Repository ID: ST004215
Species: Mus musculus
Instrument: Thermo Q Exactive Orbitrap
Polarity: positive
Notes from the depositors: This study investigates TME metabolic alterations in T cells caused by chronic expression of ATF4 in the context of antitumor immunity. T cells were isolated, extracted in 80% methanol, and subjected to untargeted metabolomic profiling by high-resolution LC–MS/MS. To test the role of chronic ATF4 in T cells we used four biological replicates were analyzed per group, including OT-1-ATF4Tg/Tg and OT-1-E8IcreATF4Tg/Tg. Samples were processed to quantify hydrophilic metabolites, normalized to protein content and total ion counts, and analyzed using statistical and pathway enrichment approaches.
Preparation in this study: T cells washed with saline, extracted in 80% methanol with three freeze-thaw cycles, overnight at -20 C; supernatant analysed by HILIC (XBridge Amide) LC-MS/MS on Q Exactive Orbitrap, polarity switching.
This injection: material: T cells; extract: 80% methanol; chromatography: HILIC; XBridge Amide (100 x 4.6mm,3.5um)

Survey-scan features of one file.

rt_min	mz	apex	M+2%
16.41	428.036	2.3e4	-
16.47	706.222	4.2e4	-
16.50	823.758	4.9e4	-
16.50	89.079	2.4e4	-
16.53	74.096	7.0e5	-
16.53	132.097	4.9e5	-
16.53	182.117	3.3e4	-
16.53	154.061	2.3e4	-
16.55	118.082	1.2e5	-
16.55	170.117	4.7e4	-
16.55	152.888	2.9e4	-
16.55	210.160	2.6e4	-
16.55	186.124	2.4e4	-
16.58	104.071	3.0e5	-
16.58	87.100	1.5e5	-
16.58	91.058	5.8e4	-
16.58	176.103	3.6e4	-
16.58	102.066	3.1e4	-
16.58	155.154	2.8e4	-
16.58	212.851	2.4e4	-
16.61	129.074	2.8e4	-
16.61	228.170	2.7e4	-
16.61	105.066	2.5e4	-
16.61	197.092	2.4e4	-
16.61	229.100	2.3e4	-
16.64	390.958	3.5e4	-
16.64	118.094	3.2e4	-
16.64	135.080	2.3e4	-
16.67	133.099	2.1e5	-
16.67	160.901	1.6e5	-
16.67	234.149	6.5e4	-
16.67	133.079	4.4e4	-
16.67	243.134	2.6e4	-
16.69	74.096	7.0e5	-
16.69	88.076	4.8e5	-
16.69	133.107	1.5e5	-
16.69	132.084	1.2e5	-
16.69	227.139	1.2e5	-
16.69	709.789	1.0e5	-
16.69	158.117	8.4e4	-
16.69	152.054	8.0e4	-
16.69	170.092	3.1e4	-
16.69	121.069	2.9e4	-
16.69	407.985	2.8e4	-
16.69	98.919	2.7e4	-
16.72	828.087	2.8e5	-
16.72	828.421	2.0e5	-
16.72	710.076	2.0e5	-
16.72	709.932	1.6e5	-
16.72	710.219	1.1e5	-
16.72	827.753	9.2e4	-
16.72	228.195	8.6e4	-
16.72	710.361	8.3e4	-
16.72	260.197	5.4e4	-
16.72	709.645	4.6e4	-
16.72	231.134	3.3e4	-
16.75	198.209	4.7e5	-
16.75	827.920	2.0e5	-
16.78	182.092	6.7e4	-
16.78	132.061	4.1e4	-
16.78	166.093	3.9e4	-
16.78	132.262	3.2e4	-
16.78	133.110	3.0e4	-
16.81	132.097	4.8e5	-
16.81	198.087	6.3e4	-
16.81	246.181	6.2e4	-
16.81	127.050	4.4e4	-
16.81	211.191	2.8e4	-
16.84	133.097	1.4e5	-
16.84	131.081	8.9e4	-
16.84	146.171	4.3e4	-
16.84	114.055	3.7e4	-
16.84	180.102	2.7e4	-
16.89	190.144	2.4e4	-
16.98	197.101	1.4e5	-
16.98	176.116	4.3e4	-
16.98	219.083	3.2e4	-
16.98	218.150	3.2e4	-
16.98	83.063	2.4e4	-
17.00	213.075	8.9e4	-
17.00	146.159	5.1e4	-
17.00	186.124	3.5e4	-
17.00	190.118	2.4e4	-
17.03	88.076	5.3e5	-
17.03	132.066	2.1e5	-
17.03	118.083	1.2e5	-
17.03	235.056	3.9e4	-
17.06	247.166	2.9e4	-
17.09	118.082	1.2e5	-
17.09	144.065	1.1e5	-
17.09	133.079	4.0e4	-
17.09	168.065	2.7e4	-
17.09	144.149	2.6e4	-
17.09	218.860	2.4e4	-
17.09	222.123	2.3e4	-
17.20	132.125	3.0e4	-
17.23	357.249	1.6e5	-
17.23	161.128	1.1e5	-
17.23	179.128	3.5e4	-
17.23	166.052	2.9e4	-
17.23	168.113	2.7e4	-
17.23	194.129	2.3e4	-
17.26	242.175	3.9e4	-
17.26	166.093	3.9e4	-
17.26	428.036	2.6e4	-
17.31	124.039	3.2e5	-
17.31	118.093	3.2e4	-
17.31	147.055	2.6e4	-
17.34	132.118	1.1e5	-
17.34	132.083	8.9e4	-
17.34	150.076	4.3e4	-
17.34	118.100	3.4e4	-
17.34	229.118	2.6e4	-
17.34	141.139	2.6e4	-
17.37	132.097	4.8e5	-
17.37	132.119	1.0e5	-
17.37	153.066	3.0e4	-
17.37	191.081	2.4e4	-
17.37	228.171	2.3e4	-
17.40	132.143	4.4e4	-
17.40	66.034	2.5e4	-
17.43	189.160	7.5e4	-
17.43	139.097	4.9e4	-
17.48	174.128	1.8e5	-
17.48	199.108	1.4e5	-
17.48	112.896	7.7e4	-
17.48	288.195	3.7e4	-
17.51	158.922	1.5e5	-
17.51	286.248	2.7e4	-
17.51	200.894	2.3e4	-
17.54	166.093	4.4e4	-
17.54	309.165	4.1e4	-
17.54	272.150	2.5e4	-
17.54	148.172	2.4e4	-
17.57	132.098	4.1e5	-
17.57	369.249	2.3e5	-
17.57	118.083	1.0e5	-
17.57	218.860	2.8e4	-
17.57	161.071	2.3e4	-
17.62	228.170	2.5e4	-
17.68	118.082	1.3e5	-
17.68	146.159	6.1e4	-
17.68	370.252	5.0e4	-
17.68	195.076	3.9e4	-
17.68	146.092	3.6e4	-
17.71	94.930	6.4e4	-
17.71	168.113	2.6e4	-
17.74	88.076	5.3e5	-
17.74	207.087	4.9e4	-
17.74	214.118	3.9e4	-
17.74	125.043	2.9e4	-
17.74	137.065	2.8e4	-
17.74	118.101	2.7e4	-
17.77	191.081	2.6e4	-
17.77	203.158	2.5e4	-
17.79	225.123	4.0e4	-
17.82	158.092	3.0e4	-
17.82	67.029	3.0e4	-
17.82	133.060	2.5e4	-
17.82	144.048	2.5e4	-
17.85	133.107	1.2e5	-
17.85	212.164	2.9e4	-
17.85	174.132	2.9e4	-
17.85	102.066	2.8e4	-
17.91	132.097	4.3e5	-
17.94	210.123	3.1e4	-
17.94	159.076	2.9e4	-
17.94	168.077	2.9e4	-
17.96	62.982	2.5e4	-
17.99	83.063	2.5e4	-
17.99	66.034	2.4e4	-
18.02	105.102	4.0e4	-
18.02	241.154	2.4e4	-
18.05	136.062	4.8e5	-
18.05	176.875	4.4e4	-
18.05	132.061	4.2e4	-
18.05	187.108	4.0e4	-
18.05	166.093	3.5e4	-
18.05	198.132	2.8e4	-
18.05	180.102	2.7e4	-
18.08	132.106	4.8e5	-
18.08	132.085	1.2e5	-
18.08	132.120	1.1e5	-
18.08	156.066	4.6e4	-
18.08	153.065	2.7e4	-
18.08	197.092	2.4e4	-
18.08	189.052	2.4e4	-
18.11	174.076	2.6e4	-
18.13	168.065	2.4e4	-
18.16	217.154	3.0e4	-
18.16	132.123	2.5e4	-
18.16	133.110	2.4e4	-
18.19	132.097	4.4e5	-
18.19	118.082	1.1e5	-
18.19	139.097	5.7e4	-
18.19	315.238	2.4e4	-
18.22	222.029	6.7e4	-
18.22	185.077	6.6e4	-
18.25	206.055	6.1e4	-
18.25	200.139	3.3e4	-
18.27	120.093	3.6e4	-
18.30	129.102	6.7e5	-
18.30	89.107	6.2e5	-
18.30	279.254	3.5e4	-
18.33	118.083	1.0e5	-
18.33	146.159	6.2e4	-
18.33	166.052	2.9e4	-
18.39	88.076	6.7e5	-
18.39	166.093	2.8e4	-
18.39	196.108	2.4e4	-
18.39	60.058	2.4e4	-
18.47	166.093	3.2e4	-
18.50	118.082	1.0e5	-
18.50	144.982	2.9e4	-
18.53	157.097	7.4e4	-
18.56	176.092	7.6e4	-
18.56	174.132	3.2e4	-
18.56	156.081	2.7e4	-
18.59	183.124	2.8e4	-
18.59	212.851	2.7e4	-
18.59	192.159	2.7e4	-
18.61	166.093	3.0e4	-
18.61	180.077	2.6e4	-
18.61	182.117	2.5e4	-
18.61	192.102	2.5e4	-
18.64	132.098	4.5e5	-
18.64	132.110	1.6e5	-
18.64	132.112	6.5e4	-
18.64	118.093	3.7e4	-
18.67	116.071	6.5e5	-
18.67	146.159	6.4e4	-
18.67	431.387	4.9e4	-
18.73	132.084	8.1e4	-
18.73	118.100	2.9e4	-
18.76	166.093	2.7e4	-
18.76	161.071	2.6e4	-
18.78	119.090	6.6e5	-
18.78	133.099	1.7e5	-
18.78	286.248	3.0e4	-
18.81	198.209	6.6e5	-
18.81	132.097	3.9e5	-
18.81	126.074	9.6e4	-
18.81	104.107	6.1e4	-
18.84	210.160	2.8e4	-
18.84	153.066	2.5e4	-
18.87	148.097	8.8e4	-
18.87	172.108	3.0e4	-
18.87	65.019	2.3e4	-
18.90	146.159	6.9e4	-
18.90	83.058	4.0e4	-
18.90	192.138	2.3e4	-
18.93	171.185	1.8e5	-
18.95	152.888	2.5e4	-
18.98	198.711	1.7e5	-
18.98	231.124	4.8e4	-
19.01	118.082	9.8e4	-
19.04	133.099	1.5e5	-
19.04	75.055	1.0e5	-
19.04	231.134	2.8e4	-
19.04	272.150	2.6e4	-
19.04	133.076	2.4e4	-
19.07	194.129	2.5e4	-
19.07	203.186	2.3e4	-
19.10	220.133	3.1e4	-
19.12	60.058	3.2e4	-
19.12	179.126	2.8e4	-
19.18	133.107	9.8e4	-
19.18	196.144	2.8e4	-
19.18	159.076	2.6e4	-
19.21	166.093	2.3e4	-
19.24	198.711	1.6e5	-
19.24	118.082	1.0e5	-
19.24	132.119	9.4e4	-
19.27	146.159	6.2e4	-
19.27	118.101	2.6e4	-
19.29	132.097	3.1e5	-
19.29	133.099	1.4e5	-
19.29	135.085	5.3e4	-
19.32	178.122	1.6e5	-
19.32	132.084	1.1e5	-
19.32	118.072	2.9e4	-
19.32	158.092	2.5e4	-
19.32	239.149	2.4e4	-
19.41	132.112	5.1e4	-
19.41	160.116	2.5e4	-
19.44	110.096	5.5e4	-
19.44	139.097	5.4e4	-
19.46	132.061	2.7e4	-
19.61	60.064	9.2e4	-
19.64	152.071	7.0e4	-
19.66	108.068	3.0e4	-
19.66	193.097	2.6e4	-
19.66	161.071	2.4e4	-
19.69	339.311	4.2e4	-
19.69	156.081	2.6e4	-
19.69	169.076	2.5e4	-
19.72	203.158	3.5e4	-
19.72	144.982	3.4e4	-
19.72	218.211	2.9e4	-
19.75	132.097	3.2e5	-
19.75	170.159	9.0e4	-
19.75	146.159	7.8e4	-
19.75	139.097	6.0e4	-
19.75	84.057	4.0e4	-
19.75	168.113	3.1e4	-
19.78	220.133	2.5e4	-
19.78	182.129	2.4e4	-
19.81	133.099	1.3e5	-
19.81	209.128	5.1e4	-
19.81	212.852	2.6e4	-
19.81	168.065	2.5e4	-
19.83	176.139	5.8e4	-
19.89	179.126	2.6e4	-
19.95	230.140	4.3e5	-
19.95	132.097	2.9e5	-
19.95	195.123	2.4e5	-
19.95	118.082	8.0e4	-
19.95	189.052	5.0e4	-
19.95	190.097	4.9e4	-
19.95	120.102	3.1e4	-
19.95	184.144	2.7e4	-
19.98	222.112	6.3e4	-
19.98	173.078	5.1e4	-
19.98	217.104	5.0e4	-
20.01	101.071	2.0e5	-
20.01	132.085	7.6e4	-
20.01	83.063	4.6e4	-
20.01	169.076	2.5e4	-
20.01	203.118	2.4e4	-
20.01	172.075	2.3e4	-
20.03	196.126	2.4e4	-
20.06	89.071	3.5e5	-
20.09	139.098	4.3e4	-
20.09	122.071	2.8e4	-
20.09	192.159	2.8e4	-
20.09	156.121	2.3e4	-
20.12	201.160	6.4e4	-
20.12	190.118	3.1e4	-
20.15	132.097	2.9e5	-
20.18	133.099	1.1e5	-
20.18	233.078	3.6e4	-
20.20	132.097	2.5e5	-
20.20	170.092	2.6e4	-
20.23	194.117	2.5e5	-
20.23	308.218	9.0e4	-
20.23	134.117	7.8e4	-
20.23	213.207	5.9e4	-
20.23	166.051	5.0e4	-
20.23	316.051	2.5e4	-
20.26	132.098	1.9e5	-
20.26	224.088	8.4e4	-
20.26	231.218	5.8e4	-
20.26	257.233	5.0e4	-
20.26	148.172	4.4e4	-
20.26	130.142	3.9e4	-
20.26	203.187	3.2e4	-
20.26	146.186	2.8e4	-
20.26	252.144	2.4e4	-
20.32	132.120	5.4e4	-
20.32	199.090	5.0e4	-
20.32	164.128	2.7e4	-
20.32	146.145	2.6e4	-
20.32	278.880	2.5e4	-
20.32	201.072	2.4e4	-
20.35	165.051	5.1e5	-
20.35	225.072	4.2e5	14
20.35	225.207	3.4e5	-
20.35	236.149	3.1e5	-
20.35	147.162	1.9e5	-
20.35	241.049	1.8e5	-
20.35	206.077	1.7e5	-
20.35	183.061	1.7e5	16
20.35	113.107	1.7e5	-
20.35	184.045	1.5e5	-
20.35	62.060	1.3e5	-
20.35	146.159	1.2e5	-
20.35	152.047	9.9e4	-
20.35	174.896	9.5e4	-
20.35	200.023	9.1e4	-
20.35	204.123	8.4e4	-
20.35	167.048	6.8e4	-
20.35	159.168	6.0e4	-
20.35	245.233	5.3e4	-
20.35	146.173	4.5e4	-
20.35	154.044	4.1e4	-
20.35	263.027	3.4e4	-
20.35	185.077	2.9e4	-
20.35	256.899	2.9e4	-
20.35	222.001	2.7e4	-
20.35	294.854	2.7e4	-
20.35	208.075	2.6e4	-
20.35	217.118	2.4e4	-
20.38	129.139	6.2e5	-
20.38	139.050	1.7e5	-
20.38	162.112	1.1e5	-
20.38	141.066	8.5e4	-
20.38	112.112	8.0e4	-
20.38	222.055	7.3e4	-
20.38	103.087	5.0e4	-
20.38	211.191	4.4e4	-
